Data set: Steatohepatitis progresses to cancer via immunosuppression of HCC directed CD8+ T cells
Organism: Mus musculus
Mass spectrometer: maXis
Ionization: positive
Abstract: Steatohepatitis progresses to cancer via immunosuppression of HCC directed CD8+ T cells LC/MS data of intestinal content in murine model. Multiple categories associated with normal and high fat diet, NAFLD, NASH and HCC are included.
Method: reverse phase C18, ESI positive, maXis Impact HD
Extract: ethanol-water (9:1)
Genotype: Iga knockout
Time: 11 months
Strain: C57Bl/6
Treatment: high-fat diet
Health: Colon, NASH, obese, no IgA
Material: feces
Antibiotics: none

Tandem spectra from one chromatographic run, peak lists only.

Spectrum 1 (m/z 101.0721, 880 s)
80.0013	2
88.0065	4
89.0063	5
90.0069	5
93.9556	2
97.0114	3
98.0078	21
101.0715	100

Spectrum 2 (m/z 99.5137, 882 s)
74.9406	3
79.0001	10
88.0071	28
88.0888	3
89.0030	12
92.9515	3
93.0039	3
97.0125	100
98.0077	20

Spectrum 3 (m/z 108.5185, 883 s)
78.0124	11
79.0024	12
81.0473	11
87.0053	93
88.0063	24
96.0120	43
97.0112	50
98.0154	100
98.9436	6
100.0136	27
105.0143	15
106.0162	72
107.0170	11

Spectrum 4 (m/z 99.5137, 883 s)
74.9407	4
79.0004	5
79.9987	4
81.9655	3
88.0058	30
89.0042	10
97.0110	100
98.0101	13

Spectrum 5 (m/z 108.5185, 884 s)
87.0062	100
87.0748	3
95.0138	6
95.0313	6
96.0113	43
98.0156	67
98.8594	3
98.9518	5
100.9461	4
105.0156	16
106.0150	12

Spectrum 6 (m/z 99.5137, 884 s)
78.0021	2
78.9994	5
80.1088	3
87.0080	21
88.0062	42
96.0109	15
97.0108	100
98.0102	11

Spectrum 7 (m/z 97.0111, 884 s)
78.0015	11
84.0070	12
87.0063	100
95.0130	15
97.0120	41

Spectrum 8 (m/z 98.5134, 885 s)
78.0000	11
86.0080	7
87.0051	100
88.0074	9
89.0047	3
89.1107	3
90.0098	3
95.0131	3
96.0103	64
97.0123	35

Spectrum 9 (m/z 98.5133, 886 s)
78.0015	11
79.0013	3
86.0093	8
87.0059	100
88.0069	8
90.9484	9
95.0122	18
96.0107	96
97.0105	17

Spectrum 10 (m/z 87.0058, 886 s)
75.0123	26
77.0028	53
84.0162	77
87.0089	100

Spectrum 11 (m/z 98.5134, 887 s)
78.0012	8
86.0081	6
87.0059	100
88.9546	2
90.9506	2
95.0135	8
96.0106	72
97.0115	3

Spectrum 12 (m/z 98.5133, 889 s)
78.0019	10
86.0080	11
87.0058	99
90.9471	3
95.0124	10
96.0107	100
97.0107	5

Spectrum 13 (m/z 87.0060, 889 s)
77.0056	15
78.0028	28
78.0173	22
87.0063	100

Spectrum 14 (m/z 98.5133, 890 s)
78.0002	7
86.0076	7
87.0061	91
88.0053	4
90.9480	8
96.0105	100
97.0112	3

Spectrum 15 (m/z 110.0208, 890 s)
78.0013	10
86.0084	11
87.0059	100
88.0061	4
90.0095	2
90.9486	3
95.0143	5
96.0108	67
97.0108	2
98.0161	11
99.0150	31
99.9491	3
105.0149	8
108.0188	3
110.0205	4

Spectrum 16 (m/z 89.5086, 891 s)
78.0003	6
86.0084	8
87.0059	100

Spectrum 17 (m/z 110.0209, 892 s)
78.0013	12
86.0081	9
87.0060	100
88.0062	4
95.0133	8
96.0107	70
97.0116	7
98.0165	8
99.0146	28
99.9482	4
105.0158	4
108.0194	3
110.0195	4

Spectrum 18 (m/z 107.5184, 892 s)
75.0106	10
77.0030	9
84.0163	6
86.0075	100
87.0061	19
88.9530	5
93.0215	60
95.0122	52
95.0304	10
96.0116	27
99.0099	9
100.9903	12

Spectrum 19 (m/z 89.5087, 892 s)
78.0006	6
86.0078	9
87.0059	100

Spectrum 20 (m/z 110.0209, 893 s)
78.0004	9
86.0074	7
87.0061	100
88.0071	2
90.9486	4
95.0129	5
96.0109	67
97.0109	4
98.0157	6
99.0149	33
99.9495	6
100.0137	2
105.0165	6
107.0213	2
108.0202	2
110.0214	3

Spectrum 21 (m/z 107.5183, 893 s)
82.0008	18
82.0660	18
84.0188	23
86.0068	82
87.0071	72
87.1126	7
88.9543	12
90.9497	13
93.0209	100
94.0096	19
96.0095	37
97.0106	17
98.0170	42
98.0618	8
105.9610	11

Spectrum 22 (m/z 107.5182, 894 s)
84.0173	51
86.0084	84
87.0069	11
93.0213	100
95.0125	95
96.0099	12
97.0067	16
97.0241	17
97.9919	8
98.9538	9
105.0311	30

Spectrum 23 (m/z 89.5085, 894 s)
77.0002	2
78.0018	6
86.0082	11
87.0058	100

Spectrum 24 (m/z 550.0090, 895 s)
74.9350	3
113.9644	3
115.9603	11
117.9583	3
131.9763	2
133.9702	15
151.9793	2
321.9333	3
470.9881	3
525.9468	3
525.9954	10
526.4901	4
526.9930	100
527.4925	15
527.9943	6
528.4885	2
528.9855	2
536.9916	2
537.4973	3
538.4962	10
539.4830	2

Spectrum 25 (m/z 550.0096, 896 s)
115.9616	10
133.9694	14
151.9820	2
247.9307	5
411.9286	2
453.9446	2
525.9924	3
526.5005	7
526.9102	2
526.9944	100
527.4932	25
527.9968	9
528.9874	3
536.9934	6
537.5053	4
538.4981	10
545.9532	2

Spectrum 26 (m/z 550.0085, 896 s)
113.9676	3
115.9601	20
131.9754	4
133.9692	16
151.9815	6
175.9880	3
244.9273	3
245.9353	3
246.9228	3
247.9284	7
250.9178	4
299.9298	4
320.9197	5
453.9459	3
454.9238	3
470.9876	3
525.9954	16
526.5026	5
526.9251	5
526.9932	100
527.4926	25
527.9895	5
528.4857	4
528.9816	3
537.0013	5
538.0064	5
538.4977	9
545.9632	3

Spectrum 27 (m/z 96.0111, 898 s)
77.0026	4
78.0000	7
85.0079	6
86.0082	19
87.0058	100
90.9492	14
93.0242	2
94.0645	4
96.0110	76

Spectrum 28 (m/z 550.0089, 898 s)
74.9335	4
95.0140	3
115.9599	9
133.9725	10
151.9789	3
166.9460	4
267.9970	3
454.9340	3
517.3049	3
517.9906	4
525.9938	8
526.5032	9
526.9464	3
526.9943	100
527.4371	4
527.4935	25
527.9958	16
528.1539	3
528.9890	5
531.0085	3
536.9963	5
537.5045	4
538.5020	58
539.0040	14
539.5057	12
539.9971	9
540.5016	8
542.0084	3

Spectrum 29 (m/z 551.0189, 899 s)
113.9631	3
115.9605	26
131.9755	3
133.9704	17
183.7849	3
337.1989	4
433.9436	4
473.9554	3
496.2461	4
512.6047	3
518.4877	5
524.1592	3
525.9957	11
526.4961	5
526.9935	100
527.4977	15
527.9865	4
528.4900	3
530.5163	3
537.5200	6
538.0024	9
538.5036	45
538.9993	17
539.5027	18
540.0134	7
540.4891	5
545.9546	5
548.4969	7

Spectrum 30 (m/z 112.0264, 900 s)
78.0009	10
79.0213	2
87.0065	100
88.0067	9
90.9495	16
96.0109	46
97.0113	13
98.0077	4
99.0135	12
99.9493	9
100.9427	4
105.0153	3
106.0161	11
108.9588	2
109.9427	2
112.0271	2

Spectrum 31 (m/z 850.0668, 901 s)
175.9900	8
228.9291	7
247.9468	7
252.9332	7
268.9239	10
299.9290	15
336.3434	7
359.9442	7
432.9078	7
481.8532	7
482.7113	9
496.1475	7
550.0185	8
563.9644	11
597.2885	7
635.9650	16
636.4196	7
648.1064	8
655.9785	7
675.9787	34
678.0126	8
695.9916	9
697.0105	7
751.7307	7
764.9966	9
808.0024	100
809.0009	12
850.0547	59
